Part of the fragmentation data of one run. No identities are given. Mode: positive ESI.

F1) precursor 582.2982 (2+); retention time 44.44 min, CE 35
245.177(255)
489.380(333)
508.813(103)
560.343(292)
604.367(396)
675.418(631)
676.577(42)
772.469(45)
919.520(999)
920.623(113)

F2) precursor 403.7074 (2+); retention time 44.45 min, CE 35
245.095(601)
246.256(65)
247.088(145)
330.249(68)
394.706(72)
534.316(116)
560.341(327)
562.246(999)
563.243(282)
659.407(167)

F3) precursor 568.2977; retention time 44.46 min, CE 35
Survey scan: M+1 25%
197.032(47)
328.293(506)
409.185(136)
437.117(999)
550.312(301)

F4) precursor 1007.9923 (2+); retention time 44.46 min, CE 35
415.199(219)
906.212(212)
923.470(285)
1092.584(294)
1583.804(173)
1600.772(999)
1601.818(549)
1690.812(174)
1957.790(306)
1971.603(211)

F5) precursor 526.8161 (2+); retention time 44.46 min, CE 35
342.276(112)
404.922(173)
410.322(34)
447.453(309)
461.462(999)
503.942(37)
517.951(100)
711.503(419)
712.557(112)
921.652(33)

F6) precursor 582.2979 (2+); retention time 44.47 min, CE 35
245.140(244)
489.312(281)
508.810(116)
560.415(299)
604.430(357)
675.444(592)
676.453(58)
772.466(40)
919.533(999)
920.504(139)

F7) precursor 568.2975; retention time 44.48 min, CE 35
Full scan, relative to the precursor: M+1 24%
197.068(51)
328.289(521)
409.064(149)
437.198(999)
550.296(256)

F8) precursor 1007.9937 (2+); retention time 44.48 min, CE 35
415.259(190)
897.290(227)
906.115(260)
923.507(238)
1092.546(270)
1480.715(240)
1600.734(999)
1601.858(547)
1929.705(660)
1965.359(631)

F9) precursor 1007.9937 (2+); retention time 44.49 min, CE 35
415.260(162)
897.049(144)
906.036(147)
923.491(205)
990.235(137)
1092.554(163)
1207.556(139)
1600.782(999)
1601.783(140)
1996.278(213)

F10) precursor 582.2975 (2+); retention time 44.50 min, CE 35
245.108(210)
489.341(294)
508.784(64)
560.357(267)
604.443(323)
675.406(589)
676.392(63)
919.523(999)
920.531(111)

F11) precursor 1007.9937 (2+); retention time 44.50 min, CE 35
415.252(231)
846.244(261)
906.832(258)
923.528(311)
924.622(260)
1600.771(999)
1601.743(963)
1602.754(362)
1946.606(865)
1997.011(717)

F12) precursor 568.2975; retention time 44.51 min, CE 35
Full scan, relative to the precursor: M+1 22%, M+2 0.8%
197.024(50)
328.305(514)
409.237(130)
437.193(999)
550.281(272)

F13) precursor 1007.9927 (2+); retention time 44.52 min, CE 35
415.313(246)
846.290(186)
897.246(248)
906.269(231)
923.397(258)
951.835(207)
1092.556(258)
1600.787(999)
1601.760(513)
1690.771(161)

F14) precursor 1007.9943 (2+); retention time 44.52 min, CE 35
415.278(203)
906.265(140)
923.394(223)
951.496(188)
1092.571(237)
1600.770(999)
1601.818(189)
1690.834(146)
1959.350(189)
1991.083(971)

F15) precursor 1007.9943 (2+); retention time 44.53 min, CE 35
415.279(332)
897.788(231)
906.240(318)
923.472(466)
951.831(271)
1092.522(206)
1600.798(999)
1601.823(967)
1602.827(299)
1975.897(228)

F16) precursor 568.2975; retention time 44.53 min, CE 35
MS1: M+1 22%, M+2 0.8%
197.097(43)
328.234(534)
329.324(64)
409.076(108)
437.107(999)
438.214(152)
550.224(260)
551.316(70)

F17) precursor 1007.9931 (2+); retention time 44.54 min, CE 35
415.227(181)
897.192(190)
905.937(154)
923.603(221)
951.654(132)
1092.647(222)
1480.672(143)
1600.770(999)
1601.768(143)
1690.778(124)

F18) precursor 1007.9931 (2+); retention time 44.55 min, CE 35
415.278(252)
906.309(320)
923.492(301)
924.564(217)
1093.301(243)
1583.892(220)
1600.750(575)
1601.781(999)
1602.767(385)
1919.918(210)

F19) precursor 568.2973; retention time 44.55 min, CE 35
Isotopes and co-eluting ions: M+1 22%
197.088(61)
328.233(544)
329.288(94)
409.117(113)
410.201(32)
437.169(999)
438.132(203)
550.212(247)
551.288(78)

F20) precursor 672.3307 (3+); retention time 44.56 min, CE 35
415.295(93)
791.989(60)
801.093(794)
896.940(44)
897.628(53)
906.171(999)
1970.982(73)
1975.573(46)
1997.249(130)
1999.091(85)

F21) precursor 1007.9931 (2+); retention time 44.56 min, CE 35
415.329(217)
897.736(269)
906.769(251)
923.404(247)
924.505(174)
952.171(257)
1093.653(171)
1600.744(298)
1601.763(999)
1602.841(622)

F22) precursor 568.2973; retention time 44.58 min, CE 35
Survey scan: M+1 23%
197.031(46)
328.236(510)
329.300(59)
409.142(105)
437.139(999)
438.142(123)
550.230(265)
551.318(50)

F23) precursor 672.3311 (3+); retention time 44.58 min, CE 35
415.275(80)
735.398(33)
791.950(70)
800.941(866)
849.650(37)
897.098(62)
906.011(999)
1862.224(41)
1890.106(33)
1994.230(59)

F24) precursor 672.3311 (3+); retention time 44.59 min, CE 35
415.361(85)
735.527(33)
792.064(55)
801.059(842)
897.132(68)
906.135(999)
1906.113(54)
1941.399(37)

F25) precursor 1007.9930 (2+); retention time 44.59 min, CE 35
415.275(240)
868.839(233)
906.596(222)
924.452(342)
1093.548(304)
1600.980(449)
1601.838(999)
1602.809(798)
1603.817(315)
1990.134(438)

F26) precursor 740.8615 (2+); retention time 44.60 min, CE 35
263.221(191)
588.314(147)
611.106(999)
875.442(110)
976.529(450)
977.695(182)
1200.590(615)
1201.564(181)
1218.574(640)
1219.607(305)

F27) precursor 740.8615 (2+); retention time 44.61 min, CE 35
263.208(225)
486.946(125)
588.493(109)
610.888(999)
875.492(181)
893.336(131)
976.515(600)
1007.690(122)
1200.482(588)
1218.653(801)

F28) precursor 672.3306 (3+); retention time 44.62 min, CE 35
415.350(88)
792.111(82)
801.062(739)
897.189(102)
906.191(999)
1981.623(144)
1996.272(35)

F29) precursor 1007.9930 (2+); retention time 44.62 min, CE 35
415.330(282)
898.051(297)
906.700(380)
991.013(282)
1600.746(313)
1601.757(964)
1602.855(999)
1603.711(281)
1980.686(283)
1999.342(393)

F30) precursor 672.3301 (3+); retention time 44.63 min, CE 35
415.326(79)
791.975(83)
800.924(826)
905.984(999)
906.734(76)
1937.017(195)
1940.787(101)
1960.432(74)
1997.419(87)
1998.509(460)

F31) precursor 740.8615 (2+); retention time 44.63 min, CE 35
263.136(305)
588.364(192)
610.812(999)
611.460(814)
976.540(569)
977.560(284)
1200.494(911)
1201.495(440)
1218.580(978)
1219.661(464)

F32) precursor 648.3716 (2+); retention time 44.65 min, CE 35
533.495(215)
576.008(200)
581.187(32)
589.989(999)
625.875(30)
639.578(89)
855.595(145)
856.675(37)
1065.660(212)
1066.669(90)

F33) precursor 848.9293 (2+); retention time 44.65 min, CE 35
341.230(239)
488.520(74)
684.485(180)
1013.518(166)
1078.665(77)
1209.640(116)
1356.680(999)

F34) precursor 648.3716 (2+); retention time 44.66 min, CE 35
441.332(49)
533.544(268)
576.159(163)
590.074(999)
639.341(37)
639.955(38)
855.530(112)
856.619(43)
1065.613(146)
1066.674(89)

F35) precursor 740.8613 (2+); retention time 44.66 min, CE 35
263.136(193)
588.363(132)
611.017(999)
714.558(127)
976.572(396)
977.607(131)
1200.593(516)
1201.675(293)
1218.553(644)
1219.571(289)

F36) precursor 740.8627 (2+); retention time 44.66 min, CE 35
263.009(222)
588.338(178)
610.911(999)
678.643(126)
875.444(148)
958.697(161)
976.570(380)
1200.530(852)
1218.607(562)
1220.514(179)

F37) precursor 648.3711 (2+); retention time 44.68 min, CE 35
441.444(34)
519.484(31)
533.474(282)
575.926(147)
580.886(46)
589.950(999)
639.545(66)
855.573(159)
1065.608(222)
1066.686(60)

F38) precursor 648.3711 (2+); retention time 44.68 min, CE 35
441.320(33)
533.586(210)
576.106(144)
590.130(999)
639.529(74)
855.540(92)
856.556(55)
1065.702(133)
1066.659(81)

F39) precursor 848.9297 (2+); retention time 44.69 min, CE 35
341.265(249)
488.401(40)
684.461(195)
813.031(41)
833.827(49)
1013.623(201)
1014.428(41)
1078.506(62)
1209.624(91)
1356.704(999)

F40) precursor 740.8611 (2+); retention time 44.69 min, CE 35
263.127(262)
588.409(173)
610.940(999)
712.225(117)
751.412(169)
875.492(145)
958.480(157)
976.554(544)
1200.591(632)
1218.654(610)

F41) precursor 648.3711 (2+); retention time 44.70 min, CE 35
441.331(80)
533.617(340)
576.162(228)
589.895(999)
590.569(951)
639.464(100)
855.530(182)
856.588(95)
1065.664(223)
1066.701(188)

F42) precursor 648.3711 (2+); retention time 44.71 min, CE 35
441.364(41)
533.437(228)
576.033(161)
581.012(39)
589.940(999)
625.607(34)
639.461(45)
855.561(161)
1065.614(205)
1066.625(65)

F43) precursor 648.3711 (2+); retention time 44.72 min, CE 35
441.418(36)
533.501(224)
576.118(153)
590.078(999)
590.928(32)
639.553(86)
855.507(124)
856.635(48)
1065.666(147)
1066.625(81)

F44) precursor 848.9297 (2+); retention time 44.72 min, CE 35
341.199(246)
488.376(63)
619.217(36)
684.520(220)
1013.556(243)
1078.687(93)
1209.557(172)
1210.625(30)
1356.626(999)
1357.761(240)

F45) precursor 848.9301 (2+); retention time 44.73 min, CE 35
341.321(278)
488.375(56)
619.350(45)
684.461(283)
818.623(46)
1013.668(231)
1078.606(69)
1209.625(113)
1356.736(999)

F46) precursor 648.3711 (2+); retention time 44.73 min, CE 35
533.673(187)
576.289(129)
590.219(999)
591.008(178)
640.010(52)
855.593(77)
856.558(79)
1065.662(78)
1066.688(130)
1067.678(52)

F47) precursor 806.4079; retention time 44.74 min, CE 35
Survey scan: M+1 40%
245.193(145)
392.248(50)
420.267(31)
489.273(999)
534.396(62)
560.340(247)
562.354(490)
659.500(57)
788.346(78)

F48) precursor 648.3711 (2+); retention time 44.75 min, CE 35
533.418(115)
534.022(110)
576.252(119)
590.134(999)
590.973(115)
639.414(46)
855.518(96)
856.577(61)
1065.591(123)
1066.644(95)

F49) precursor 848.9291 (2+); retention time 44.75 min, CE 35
341.334(261)
488.356(45)
619.312(34)
684.493(215)
1013.521(183)
1014.455(39)
1078.572(66)
1209.597(125)
1356.626(999)
1357.798(160)

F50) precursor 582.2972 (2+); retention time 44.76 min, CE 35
245.160(315)
489.221(148)
508.799(69)
509.436(51)
560.309(145)
604.384(166)
675.446(310)
676.453(65)
919.531(999)
920.533(471)

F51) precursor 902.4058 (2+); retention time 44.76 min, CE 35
844.876(999)
845.702(403)
852.254(616)
852.962(486)
860.702(360)
863.893(679)
891.566(382)
1013.487(479)
1043.624(429)
1072.978(534)

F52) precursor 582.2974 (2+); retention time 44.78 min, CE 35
245.167(257)
489.235(146)
509.036(94)
560.357(118)
604.400(169)
605.391(42)
675.451(253)
676.453(63)
919.557(999)
920.541(470)

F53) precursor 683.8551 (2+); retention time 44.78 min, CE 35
247.003(132)
525.494(268)
560.988(999)
805.579(164)
887.490(136)
1034.533(138)
1049.590(980)
1050.618(243)
1120.643(582)
1121.696(243)

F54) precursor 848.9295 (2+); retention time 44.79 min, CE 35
341.203(337)
488.336(64)
684.389(281)
833.056(36)
1013.513(225)
1078.601(59)
1209.613(146)
1356.631(999)
1357.749(215)
1453.895(41)

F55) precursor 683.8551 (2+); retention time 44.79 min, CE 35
247.069(162)
318.097(159)
525.570(276)
561.081(999)
805.454(144)
887.503(150)
1049.577(922)
1050.629(420)
1120.592(498)
1121.646(308)

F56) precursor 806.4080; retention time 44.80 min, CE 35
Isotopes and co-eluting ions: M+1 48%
245.204(192)
392.223(42)
420.246(50)
489.244(999)
534.220(61)
560.277(272)
562.319(379)
659.308(49)
788.585(57)

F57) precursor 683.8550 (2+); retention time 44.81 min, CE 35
247.043(124)
318.101(140)
525.495(265)
560.930(785)
561.570(226)
805.493(149)
1049.582(999)
1050.601(200)
1120.595(508)
1121.543(134)

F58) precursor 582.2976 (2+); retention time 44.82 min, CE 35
245.185(287)
489.295(149)
509.011(81)
560.301(114)
604.398(165)
605.430(35)
675.474(260)
676.434(88)
919.553(999)
920.572(494)

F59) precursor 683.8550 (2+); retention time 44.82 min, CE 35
247.115(344)
318.145(236)
525.327(245)
561.053(968)
562.141(199)
805.429(222)
1049.541(999)
1050.527(600)
1120.634(526)
1121.600(341)

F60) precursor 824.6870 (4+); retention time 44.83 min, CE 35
341.194(63)
756.561(80)
937.106(129)
986.040(999)
1018.392(128)
1872.404(61)
1946.591(47)
1960.693(197)
1971.779(139)
1996.846(59)

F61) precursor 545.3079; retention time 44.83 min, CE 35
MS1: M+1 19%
204.148(47)
298.117(259)
315.176(999)
397.292(67)
414.249(931)
511.325(38)
527.494(104)
528.396(251)

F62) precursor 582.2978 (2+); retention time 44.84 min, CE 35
245.159(200)
489.257(138)
509.080(81)
560.342(125)
604.395(175)
675.411(290)
676.538(45)
919.518(999)
920.615(172)

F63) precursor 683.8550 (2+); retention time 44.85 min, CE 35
247.156(187)
318.176(136)
525.383(144)
561.091(917)
805.429(165)
1034.524(136)
1049.604(999)
1050.625(282)
1120.619(521)
1121.733(173)

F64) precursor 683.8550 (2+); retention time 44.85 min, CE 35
247.057(182)
318.145(133)
525.598(249)
561.081(999)
805.442(168)
887.437(124)
1049.540(857)
1050.597(402)
1120.611(384)
1121.674(230)

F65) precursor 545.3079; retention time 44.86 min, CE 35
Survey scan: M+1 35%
298.199(304)
315.192(997)
397.198(56)
414.218(999)
511.267(56)
527.325(102)
528.267(245)

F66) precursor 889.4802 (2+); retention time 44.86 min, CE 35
279.114(121)
539.219(219)
622.588(54)
750.448(75)
1126.787(64)
1222.055(62)
1239.736(999)
1240.788(504)
1499.884(349)
1500.870(297)

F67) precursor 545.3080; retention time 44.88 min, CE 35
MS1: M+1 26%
298.159(253)
315.172(905)
397.337(35)
414.204(999)
511.357(38)
527.289(81)
528.378(250)

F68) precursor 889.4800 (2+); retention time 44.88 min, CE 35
279.096(157)
539.334(230)
622.443(112)
737.716(92)
750.716(123)
1126.708(84)
1239.739(999)
1240.718(566)
1499.831(482)
1500.837(332)

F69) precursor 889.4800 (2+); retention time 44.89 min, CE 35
279.134(106)
539.307(162)
622.437(103)
737.377(77)
1126.691(118)
1156.444(74)
1239.735(999)
1240.772(100)
1499.824(473)
1500.951(64)

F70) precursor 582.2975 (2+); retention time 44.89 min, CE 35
245.126(297)
489.326(146)
508.881(73)
560.285(105)
604.406(144)
675.448(278)
919.500(999)
920.616(175)

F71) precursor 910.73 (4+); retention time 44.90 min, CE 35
870.760(91)
1051.097(101)
1100.224(999)
1975.705(137)

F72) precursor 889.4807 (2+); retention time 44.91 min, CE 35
279.200(175)
539.205(209)
622.513(102)
737.545(84)
1126.716(86)
1156.432(79)
1239.758(999)
1240.758(520)
1499.852(407)
1500.867(257)

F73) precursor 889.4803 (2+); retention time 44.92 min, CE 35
279.195(116)
539.310(173)
622.452(92)
737.517(73)
1126.762(112)
1156.465(69)
1239.723(999)
1240.816(93)
1499.811(443)
1500.901(81)

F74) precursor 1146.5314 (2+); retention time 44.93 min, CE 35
1005.620(220)
1023.494(494)
1024.188(359)
1032.518(260)
1104.783(535)
1119.761(999)
1859.773(378)
1860.980(219)
1877.776(302)
1963.661(258)

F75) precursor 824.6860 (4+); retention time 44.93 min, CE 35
756.683(64)
887.766(38)
937.033(156)
976.609(40)
980.010(47)
986.071(999)
1018.576(118)
1899.494(53)
1977.224(91)
1998.353(63)

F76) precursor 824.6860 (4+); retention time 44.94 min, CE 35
341.161(46)
756.610(84)
888.235(31)
937.213(149)
986.200(999)
1018.458(83)
1936.834(168)
1975.583(53)

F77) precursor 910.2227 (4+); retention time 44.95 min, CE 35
870.825(72)
1051.232(124)
1100.250(999)
1132.707(69)
1936.624(40)
1959.614(64)

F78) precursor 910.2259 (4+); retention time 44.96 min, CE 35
1050.925(169)
1100.110(999)
1904.730(388)
1948.615(329)
1958.194(105)
1962.858(410)
1965.017(103)
1982.021(341)
1991.269(229)
1993.237(476)

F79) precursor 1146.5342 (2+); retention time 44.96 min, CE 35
1005.802(254)
1023.782(636)
1032.452(215)
1035.666(241)
1104.428(271)
1119.682(999)
1128.507(204)
1859.796(425)
1877.883(338)
1999.830(256)

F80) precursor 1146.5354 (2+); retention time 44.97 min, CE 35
415.458(201)
1023.526(315)
1032.560(298)
1104.612(308)
1119.584(559)
1128.733(234)
1859.785(329)
1877.822(326)
1950.440(425)
1995.973(999)

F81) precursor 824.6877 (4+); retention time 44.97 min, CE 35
341.291(57)
756.555(78)
937.154(153)
985.523(51)
986.238(999)
1018.504(74)
1920.850(112)
1981.781(71)
1989.626(52)
1993.257(46)

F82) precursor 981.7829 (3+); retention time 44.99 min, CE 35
1947.805(166)
1956.091(251)
1964.292(87)
1974.739(244)
1978.360(85)
1982.513(999)
1983.482(123)
1990.276(84)
1993.063(63)
1999.231(110)

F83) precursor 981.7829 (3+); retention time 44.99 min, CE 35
415.302(101)
927.789(110)
1184.238(441)
1265.092(651)
1265.755(230)
1869.392(999)
1921.458(244)
1964.428(756)
1980.053(442)
1989.304(458)

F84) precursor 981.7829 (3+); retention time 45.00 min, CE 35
1083.159(189)
1882.243(418)
1930.366(160)
1945.867(158)
1946.993(148)
1968.204(258)
1976.264(132)
1985.359(194)
1996.474(504)
1998.137(999)

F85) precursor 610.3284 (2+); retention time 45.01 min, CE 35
488.262(127)
530.900(39)
536.110(120)
544.862(999)
592.550(60)
601.364(93)
629.458(46)
757.443(47)
828.373(65)
975.515(246)

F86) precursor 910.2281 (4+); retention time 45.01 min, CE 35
870.704(111)
1051.247(104)
1100.222(999)
1132.627(69)
1858.246(55)
1963.963(55)
1975.285(35)
1985.209(41)
1997.490(33)

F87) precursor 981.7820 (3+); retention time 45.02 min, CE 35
415.308(133)
927.710(185)
1175.259(125)
1184.097(414)
1184.699(165)
1256.259(142)
1265.218(999)
1944.080(182)
1968.448(240)
1995.140(859)

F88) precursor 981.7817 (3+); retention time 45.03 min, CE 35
1911.898(543)
1928.636(580)
1940.035(999)
1953.619(209)
1955.889(612)
1959.974(353)
1970.957(373)
1971.658(210)
1975.872(677)
1996.036(208)

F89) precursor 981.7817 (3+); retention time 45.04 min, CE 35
1868.666(125)
1913.899(89)
1962.616(338)
1972.797(165)
1977.475(159)
1980.378(165)
1984.094(154)
1984.919(770)
1985.523(999)
1989.145(623)

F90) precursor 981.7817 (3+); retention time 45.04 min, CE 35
928.192(163)
964.301(114)
1184.057(140)
1184.662(286)
1256.380(249)
1265.502(999)
1879.857(133)
1889.263(268)
1973.752(137)
1989.437(217)

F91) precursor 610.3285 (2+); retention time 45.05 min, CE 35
488.328(121)
535.791(112)
536.496(47)
544.886(999)
592.671(54)
601.421(55)
757.554(52)
828.558(55)
975.499(181)

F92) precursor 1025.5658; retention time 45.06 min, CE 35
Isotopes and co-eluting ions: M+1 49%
583.470(42)
653.506(31)
781.505(530)
827.500(999)

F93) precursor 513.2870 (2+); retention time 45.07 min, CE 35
245.102(316)
373.192(231)
414.202(279)
540.476(50)
583.354(87)
653.407(361)
781.503(999)
827.550(250)

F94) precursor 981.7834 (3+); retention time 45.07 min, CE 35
1184.098(174)
1265.084(414)
1860.098(474)
1881.513(132)
1959.428(216)
1971.279(149)
1975.606(196)
1980.078(999)
1988.547(394)
1989.564(155)

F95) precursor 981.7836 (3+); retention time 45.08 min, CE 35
1089.035(456)
1184.286(800)
1265.171(999)
1265.797(625)
1960.358(890)
1966.672(459)
1967.761(665)
1982.305(671)
1994.535(890)
1997.081(569)

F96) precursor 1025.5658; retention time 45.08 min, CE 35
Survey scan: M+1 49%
584.380(32)
781.477(303)
782.501(665)
827.478(545)
828.465(999)

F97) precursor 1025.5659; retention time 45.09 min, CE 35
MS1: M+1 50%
583.414(37)
653.506(30)
781.515(541)
827.482(999)

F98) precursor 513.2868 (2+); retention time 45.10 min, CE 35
198.914(33)
245.080(287)
373.178(188)
414.277(323)
540.438(54)
583.431(115)
653.506(449)
781.545(999)
827.471(299)

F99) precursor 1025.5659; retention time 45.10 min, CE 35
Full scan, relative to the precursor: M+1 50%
583.433(35)
653.461(31)
781.524(554)
782.490(276)
827.476(999)
828.491(469)

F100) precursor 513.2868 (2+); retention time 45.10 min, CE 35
245.218(305)
373.177(201)
414.378(308)
540.319(55)
583.367(99)
653.432(367)
654.539(50)
781.488(999)
782.594(210)
827.489(268)

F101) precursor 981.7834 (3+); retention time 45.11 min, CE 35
1890.139(313)
1912.396(198)
1935.654(262)
1940.892(742)
1943.629(219)
1946.201(210)
1962.197(288)
1981.664(701)
1989.416(999)
1990.701(197)

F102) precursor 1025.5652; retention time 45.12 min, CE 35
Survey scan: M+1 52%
583.483(47)
653.458(37)
781.492(618)
827.550(999)

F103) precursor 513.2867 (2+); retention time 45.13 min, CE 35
199.023(30)
245.136(260)
373.261(180)
414.278(268)
540.396(44)
583.409(118)
653.405(354)
781.548(999)
827.579(283)

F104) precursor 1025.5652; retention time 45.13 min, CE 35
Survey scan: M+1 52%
583.419(47)
781.518(605)
782.577(243)
827.502(999)
828.529(435)

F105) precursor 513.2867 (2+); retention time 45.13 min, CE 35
245.178(295)
373.208(202)
414.390(315)
583.442(106)
653.438(390)
654.520(66)
781.496(999)
782.512(241)
827.451(305)
828.607(75)

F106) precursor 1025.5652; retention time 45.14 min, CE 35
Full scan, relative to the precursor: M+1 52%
584.526(42)
781.552(161)
782.545(486)
783.526(555)
827.503(208)
828.510(916)
829.499(999)

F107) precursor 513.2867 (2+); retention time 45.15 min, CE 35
245.121(266)
373.254(225)
414.264(243)
583.380(92)
653.407(419)
654.493(58)
781.486(999)
782.506(184)
827.506(260)
828.468(67)

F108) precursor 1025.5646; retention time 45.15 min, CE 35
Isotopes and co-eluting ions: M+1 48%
584.474(39)
781.608(160)
782.496(492)
783.491(544)
827.676(281)
828.568(783)
829.483(999)

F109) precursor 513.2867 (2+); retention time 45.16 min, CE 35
245.077(365)
246.192(87)
373.210(200)
414.649(398)
653.414(367)
654.437(351)
781.510(918)
782.523(999)
827.482(243)
828.520(246)

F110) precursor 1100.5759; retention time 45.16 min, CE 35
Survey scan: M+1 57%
365.309(101)
577.397(98)
594.383(921)
609.440(140)
627.329(66)
821.359(88)
838.537(999)
871.612(761)
1082.808(162)
1083.654(650)

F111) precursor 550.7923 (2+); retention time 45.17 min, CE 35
230.186(168)
263.105(51)
419.812(49)
479.273(68)
497.276(111)
507.268(697)
594.385(999)
604.308(191)
838.460(180)
871.475(854)

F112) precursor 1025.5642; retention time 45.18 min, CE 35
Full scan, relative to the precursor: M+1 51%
584.390(39)
654.599(45)
781.644(183)
782.569(482)
783.542(490)
827.729(293)
828.520(825)
829.524(999)

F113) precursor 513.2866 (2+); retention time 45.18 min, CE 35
245.177(345)
246.143(86)
373.207(252)
414.546(416)
653.434(349)
654.473(391)
781.504(891)
782.517(999)
827.444(242)
828.504(305)

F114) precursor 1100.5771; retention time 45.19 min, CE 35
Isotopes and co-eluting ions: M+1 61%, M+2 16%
365.210(76)
577.454(98)
594.400(951)
609.482(102)
821.460(118)
838.417(999)
871.515(788)
1001.522(61)
1083.006(177)
1083.665(627)

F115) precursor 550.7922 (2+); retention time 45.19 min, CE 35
230.163(166)
419.676(92)
479.165(80)
497.202(76)
507.294(740)
594.394(999)
604.516(115)
838.416(182)
871.445(873)
872.478(53)

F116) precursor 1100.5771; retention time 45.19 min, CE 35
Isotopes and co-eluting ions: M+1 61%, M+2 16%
577.285(159)
594.400(999)
595.392(411)
609.385(126)
838.480(858)
839.474(560)
871.494(669)
872.535(472)
1083.561(616)
1084.633(575)

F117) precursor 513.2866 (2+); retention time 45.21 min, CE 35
245.106(289)
373.207(186)
414.566(416)
583.444(64)
653.491(408)
654.443(279)
781.486(999)
782.526(849)
827.447(283)
828.556(263)

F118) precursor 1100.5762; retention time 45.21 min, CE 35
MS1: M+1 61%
337.299(65)
577.393(153)
594.464(951)
609.445(87)
821.402(115)
838.542(999)
871.519(653)
968.535(66)
1082.849(112)
1083.492(790)

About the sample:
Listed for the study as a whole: food metagenome, blank sample
Mass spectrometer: LTQ-FT (Thermo Fisher Scientific)
Sample: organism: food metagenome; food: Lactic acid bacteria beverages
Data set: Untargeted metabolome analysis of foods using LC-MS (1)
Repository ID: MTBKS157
